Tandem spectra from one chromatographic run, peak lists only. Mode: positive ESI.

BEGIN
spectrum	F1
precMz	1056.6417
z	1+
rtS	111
m/z | rel_int
:-: | :-:
658.3824 | 100
798.4588 | 88
119.9915 | 80
780.4528 | 68
909.5750 | 67
557.3234 | 53
272.1157 | 46
969.6044 | 45
568.2877 | 45
798.4957 | 42
END

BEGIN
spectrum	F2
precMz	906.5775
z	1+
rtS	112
m/z | rel_int
:-: | :-:
906.5794 | 100
END

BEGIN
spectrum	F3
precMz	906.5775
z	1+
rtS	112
m/z | rel_int
:-: | :-:
906.5789 | 100
878.5797 | 1
614.3191 | 1
549.2863 | 1
END

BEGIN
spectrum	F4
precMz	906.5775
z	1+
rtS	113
m/z | rel_int
:-: | :-:
906.5831 | 100
END

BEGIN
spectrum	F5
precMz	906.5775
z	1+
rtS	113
m/z | rel_int
:-: | :-:
906.5816 | 100
END

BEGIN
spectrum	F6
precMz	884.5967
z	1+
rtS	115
m/z | rel_int
:-: | :-:
171.1299 | 100
729.8218 | 96
780.7770 | 95
595.6159 | 79
473.9743 | 76
END

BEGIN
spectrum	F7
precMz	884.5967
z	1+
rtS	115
m/z | rel_int
:-: | :-:
672.7040 | 100
426.4438 | 88
483.5770 | 84
342.3139 | 50
679.6116 | 50
499.4986 | 45
264.2395 | 36
261.2140 | 34
242.2320 | 34
197.1847 | 32
END

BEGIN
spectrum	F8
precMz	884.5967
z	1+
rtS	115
m/z | rel_int
:-: | :-:
84.0696 | 100
129.1047 | 91
157.1465 | 70
242.2358 | 60
86.0850 | 49
183.1688 | 48
185.1918 | 45
544.5421 | 42
284.2616 | 37
247.1957 | 36
END

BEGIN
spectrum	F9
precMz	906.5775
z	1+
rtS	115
m/z | rel_int
:-: | :-:
906.9800 | 100
END

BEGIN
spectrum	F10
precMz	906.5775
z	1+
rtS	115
m/z | rel_int
:-: | :-:
879.9781 | 100
711.7180 | 79
878.9440 | 75
END

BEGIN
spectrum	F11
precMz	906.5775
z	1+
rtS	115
m/z | rel_int
:-: | :-:
868.2709 | 100
485.4645 | 66
129.1038 | 41
892.4376 | 37
831.2658 | 37
536.5450 | 32
879.8565 | 28
266.2384 | 27
792.7202 | 24
903.7883 | 21
END

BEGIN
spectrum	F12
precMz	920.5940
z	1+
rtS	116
m/z | rel_int
:-: | :-:
921.0046 | 100
END

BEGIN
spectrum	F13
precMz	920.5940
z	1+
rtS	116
m/z | rel_int
:-: | :-:
892.9966 | 100
439.4068 | 38
END

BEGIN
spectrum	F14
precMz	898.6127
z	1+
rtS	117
m/z | rel_int
:-: | :-:
84.0702 | 100
261.2155 | 74
374.3529 | 63
86.0864 | 56
129.1052 | 51
284.2665 | 49
770.8341 | 42
END

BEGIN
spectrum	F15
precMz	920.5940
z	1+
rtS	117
m/z | rel_int
:-: | :-:
921.0046 | 100
END

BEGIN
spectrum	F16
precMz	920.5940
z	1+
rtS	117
m/z | rel_int
:-: | :-:
892.9895 | 100
436.4301 | 28
END

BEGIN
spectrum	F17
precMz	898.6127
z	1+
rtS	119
m/z | rel_int
:-: | :-:
86.0832 | 100
242.2295 | 85
129.1085 | 69
431.3931 | 66
225.2023 | 61
213.2033 | 52
END

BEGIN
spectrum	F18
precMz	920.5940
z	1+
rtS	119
m/z | rel_int
:-: | :-:
779.8202 | 100
888.5153 | 72
858.1672 | 62
480.4245 | 60
891.9413 | 48
903.5179 | 46
END

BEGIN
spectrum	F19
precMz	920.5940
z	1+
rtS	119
m/z | rel_int
:-: | :-:
892.9561 | 100
683.7385 | 59
680.7119 | 41
585.7556 | 32
END

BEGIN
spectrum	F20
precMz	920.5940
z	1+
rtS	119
m/z | rel_int
:-: | :-:
392.3998 | 100
449.3955 | 93
277.1931 | 88
892.9823 | 78
278.2454 | 76
426.3978 | 72
658.6121 | 65
184.0976 | 64
666.6870 | 53
549.6090 | 52
END

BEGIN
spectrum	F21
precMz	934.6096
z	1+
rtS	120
m/z | rel_int
:-: | :-:
793.8726 | 100
432.3878 | 93
907.0128 | 88
END

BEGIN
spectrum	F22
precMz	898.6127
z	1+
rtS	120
m/z | rel_int
:-: | :-:
855.8178 | 100
374.3613 | 63
445.4218 | 54
784.8624 | 24
END

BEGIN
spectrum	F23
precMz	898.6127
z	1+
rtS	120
m/z | rel_int
:-: | :-:
129.1037 | 100
261.2173 | 91
300.2821 | 78
214.2263 | 71
242.2276 | 65
72.0632 | 58
227.2108 | 58
157.1476 | 55
426.4456 | 51
539.5909 | 49
END

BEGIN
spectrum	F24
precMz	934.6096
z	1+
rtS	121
m/z | rel_int
:-: | :-:
907.0106 | 100
871.5349 | 69
END

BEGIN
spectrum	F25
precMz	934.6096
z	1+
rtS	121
m/z | rel_int
:-: | :-:
543.5425 | 100
END

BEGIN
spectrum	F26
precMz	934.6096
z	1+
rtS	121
m/z | rel_int
:-: | :-:
907.0110 | 100
908.0117 | 40
742.7855 | 34
END

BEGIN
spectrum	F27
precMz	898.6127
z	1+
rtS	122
m/z | rel_int
:-: | :-:
629.6907 | 100
224.1763 | 93
233.2043 | 80
84.0674 | 77
296.3067 | 75
171.1304 | 75
69.0509 | 71
870.9900 | 64
483.8752 | 60
267.3025 | 60
END

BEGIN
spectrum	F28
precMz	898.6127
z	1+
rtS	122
m/z | rel_int
:-: | :-:
86.0838 | 100
397.3985 | 81
242.2330 | 71
374.3570 | 55
502.5085 | 50
227.2162 | 44
263.2265 | 42
84.0651 | 40
152.1586 | 39
710.7960 | 37
END

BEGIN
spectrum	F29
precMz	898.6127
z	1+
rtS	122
m/z | rel_int
:-: | :-:
84.0692 | 100
86.0849 | 87
129.1070 | 83
261.2170 | 71
242.2340 | 56
374.3566 | 48
284.2631 | 33
298.2872 | 31
431.4045 | 29
544.5448 | 29
END

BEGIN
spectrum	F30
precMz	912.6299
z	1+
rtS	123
m/z | rel_int
:-: | :-:
129.1042 | 100
233.2108 | 63
86.0840 | 55
374.3535 | 52
227.2124 | 49
558.5742 | 46
234.2195 | 42
686.7045 | 40
327.3713 | 37
908.9809 | 37
END

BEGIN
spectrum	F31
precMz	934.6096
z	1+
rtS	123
m/z | rel_int
:-: | :-:
578.5506 | 100
824.9089 | 80
366.3280 | 76
719.4238 | 67
831.2792 | 66
907.0258 | 63
931.8443 | 57
823.9052 | 51
684.7449 | 48
397.6957 | 46
END

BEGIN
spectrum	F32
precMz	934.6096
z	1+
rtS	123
m/z | rel_int
:-: | :-:
907.0341 | 100
698.6996 | 83
680.7143 | 82
624.6158 | 79
862.8795 | 70
493.5245 | 61
833.8636 | 55
446.4255 | 54
821.8813 | 54
823.8853 | 52
END

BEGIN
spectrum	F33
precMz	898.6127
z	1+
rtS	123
m/z | rel_int
:-: | :-:
431.4128 | 100
502.5223 | 70
84.0718 | 67
870.9788 | 50
129.1025 | 49
261.2175 | 45
109.9615 | 34
770.8340 | 29
544.5457 | 28
883.8642 | 21
END

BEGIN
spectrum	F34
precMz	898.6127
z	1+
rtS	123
m/z | rel_int
:-: | :-:
233.2038 | 100
86.0861 | 92
327.2773 | 90
284.2628 | 85
171.1268 | 84
487.4947 | 67
213.1912 | 65
398.3976 | 52
217.1169 | 51
852.9293 | 40
END

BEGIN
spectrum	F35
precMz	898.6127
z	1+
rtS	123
m/z | rel_int
:-: | :-:
129.1057 | 100
261.2122 | 56
374.3604 | 45
284.2631 | 44
86.0844 | 33
657.6899 | 32
369.3999 | 29
397.3958 | 27
544.5565 | 26
411.4256 | 21
END

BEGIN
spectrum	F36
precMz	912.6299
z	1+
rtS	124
m/z | rel_int
:-: | :-:
672.7282 | 100
615.5938 | 85
84.0713 | 75
843.9964 | 66
228.1800 | 65
644.7054 | 59
508.5283 | 58
261.2126 | 57
120.0780 | 48
374.3542 | 46
END

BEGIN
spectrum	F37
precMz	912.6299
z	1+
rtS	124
m/z | rel_int
:-: | :-:
86.0853 | 100
129.1039 | 51
558.5706 | 41
84.0682 | 37
298.2949 | 35
672.7217 | 34
445.4234 | 31
130.1029 | 30
366.3836 | 30
559.5730 | 29
END

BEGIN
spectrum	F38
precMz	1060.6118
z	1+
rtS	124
m/z | rel_int
:-: | :-:
534.9882 | 100
433.2624 | 95
879.4014 | 68
933.0165 | 66
1045.1757 | 59
462.4577 | 46
410.2534 | 45
366.2954 | 41
802.8862 | 39
511.5453 | 37
END

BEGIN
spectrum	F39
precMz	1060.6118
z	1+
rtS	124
m/z | rel_int
:-: | :-:
1017.0652 | 100
505.4535 | 76
1016.0591 | 75
336.2829 | 72
275.1935 | 67
1018.0793 | 67
961.9893 | 63
474.4621 | 60
391.3264 | 52
258.1879 | 50
END

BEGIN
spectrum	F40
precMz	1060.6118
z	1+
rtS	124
m/z | rel_int
:-: | :-:
1017.0452 | 100
1043.0828 | 64
710.0763 | 61
1018.0555 | 52
1000.9907 | 51
1019.0783 | 48
138.0569 | 47
1033.0883 | 46
963.0465 | 45
989.0443 | 39
END

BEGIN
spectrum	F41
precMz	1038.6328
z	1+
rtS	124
m/z | rel_int
:-: | :-:
86.0849 | 100
301.2631 | 98
938.0233 | 97
340.3094 | 86
496.4617 | 81
740.7455 | 75
640.6313 | 71
272.2557 | 69
357.3090 | 66
399.4007 | 61
END

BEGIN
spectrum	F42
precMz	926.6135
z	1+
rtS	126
m/z | rel_int
:-: | :-:
926.6105 | 100
98.0972 | 4
431.2549 | 4
643.4014 | 3
756.5146 | 3
714.4335 | 2
120.0753 | 2
126.0932 | 2
247.1446 | 2
492.3286 | 2
END

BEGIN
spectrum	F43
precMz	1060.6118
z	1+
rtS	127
m/z | rel_int
:-: | :-:
1060.6241 | 100
1053.6971 | 1
650.7183 | 1
1018.0273 | 1
654.1674 | 1
954.1945 | 1
END

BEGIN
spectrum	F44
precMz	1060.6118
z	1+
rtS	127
m/z | rel_int
:-: | :-:
1060.6230 | 100
1016.5875 | 1
971.5641 | 1
1026.6124 | 1
387.2417 | 1
351.1776 | 1
1051.4646 | 1
END

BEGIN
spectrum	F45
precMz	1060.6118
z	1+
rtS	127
m/z | rel_int
:-: | :-:
1060.6233 | 100
138.0559 | 2
898.6416 | 1
502.2913 | 1
1033.5934 | 1
110.0948 | 1
629.3976 | 1
1016.5754 | 1
1032.6167 | 1
398.2355 | 1
END

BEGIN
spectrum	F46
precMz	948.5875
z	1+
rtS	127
m/z | rel_int
:-: | :-:
948.5956 | 100
930.5831 | 1
END

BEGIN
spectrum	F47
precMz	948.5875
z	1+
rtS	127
m/z | rel_int
:-: | :-:
948.5963 | 100
807.5101 | 1
END

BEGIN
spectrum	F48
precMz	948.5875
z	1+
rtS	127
m/z | rel_int
:-: | :-:
948.5953 | 100
922.5942 | 1
807.5080 | 1
736.4885 | 1
686.3887 | 1
383.2683 | 1
736.4601 | 1
591.3897 | 1
563.3936 | 1
360.2171 | 1
END

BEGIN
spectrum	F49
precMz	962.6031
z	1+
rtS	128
m/z | rel_int
:-: | :-:
962.6089 | 100
END

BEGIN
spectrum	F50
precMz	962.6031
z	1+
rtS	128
m/z | rel_int
:-: | :-:
962.6085 | 100
END

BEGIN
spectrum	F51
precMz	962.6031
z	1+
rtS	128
m/z | rel_int
:-: | :-:
962.6083 | 100
934.5927 | 1
END

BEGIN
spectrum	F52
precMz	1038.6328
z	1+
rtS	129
m/z | rel_int
:-: | :-:
1038.6373 | 100
640.3862 | 1
381.2458 | 1
652.4097 | 1
159.0930 | 1
612.3879 | 1
1020.6125 | 1
470.2793 | 1
769.4441 | 1
140.1393 | 1
END

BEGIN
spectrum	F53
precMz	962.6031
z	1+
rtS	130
m/z | rel_int
:-: | :-:
962.6083 | 100
799.9089 | 1
END

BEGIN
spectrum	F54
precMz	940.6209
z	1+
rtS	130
m/z | rel_int
:-: | :-:
940.6251 | 100
397.2834 | 2
544.3582 | 1
922.6266 | 1
284.1917 | 1
499.3134 | 1
285.1992 | 1
615.4347 | 1
185.1563 | 1
912.6252 | 1
END

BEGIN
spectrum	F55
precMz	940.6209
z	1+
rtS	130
m/z | rel_int
:-: | :-:
940.6268 | 100
657.4304 | 4
411.2886 | 2
626.4199 | 2
827.5568 | 2
468.3209 | 2
922.6011 | 2
912.6429 | 1
301.2191 | 1
397.2696 | 1
END

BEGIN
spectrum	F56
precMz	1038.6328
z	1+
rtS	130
m/z | rel_int
:-: | :-:
1038.6381 | 100
1020.6053 | 2
680.4133 | 2
187.1045 | 1
399.2361 | 1
640.3726 | 1
840.4858 | 1
299.2597 | 1
371.1988 | 1
272.1973 | 1
END

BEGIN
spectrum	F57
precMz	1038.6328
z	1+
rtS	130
m/z | rel_int
:-: | :-:
1038.6396 | 100
1020.6144 | 3
99.0501 | 2
939.5721 | 1
608.3552 | 1
1022.6647 | 1
751.4585 | 1
1010.6266 | 1
1021.6356 | 1
281.2347 | 1
END

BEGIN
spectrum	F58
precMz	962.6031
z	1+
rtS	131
m/z | rel_int
:-: | :-:
571.5850 | 100
END

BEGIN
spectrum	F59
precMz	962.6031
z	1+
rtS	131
m/z | rel_int
:-: | :-:
954.4268 | 100
END

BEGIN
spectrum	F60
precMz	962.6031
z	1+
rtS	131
m/z | rel_int
:-: | :-:
935.0324 | 100
852.9180 | 53
422.4563 | 53
167.1588 | 43
742.8135 | 40
516.5593 | 38
280.2938 | 38
326.3133 | 37
527.5917 | 36
402.3961 | 34
END

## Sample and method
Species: Antarctic bacteria
Instrument: Agilent QTOF
Study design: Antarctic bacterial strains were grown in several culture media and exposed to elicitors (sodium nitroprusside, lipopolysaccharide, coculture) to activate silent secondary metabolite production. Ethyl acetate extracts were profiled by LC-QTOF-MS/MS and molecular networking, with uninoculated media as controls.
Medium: R2YE
Treatment: sodium nitroprusside (SNP)
Data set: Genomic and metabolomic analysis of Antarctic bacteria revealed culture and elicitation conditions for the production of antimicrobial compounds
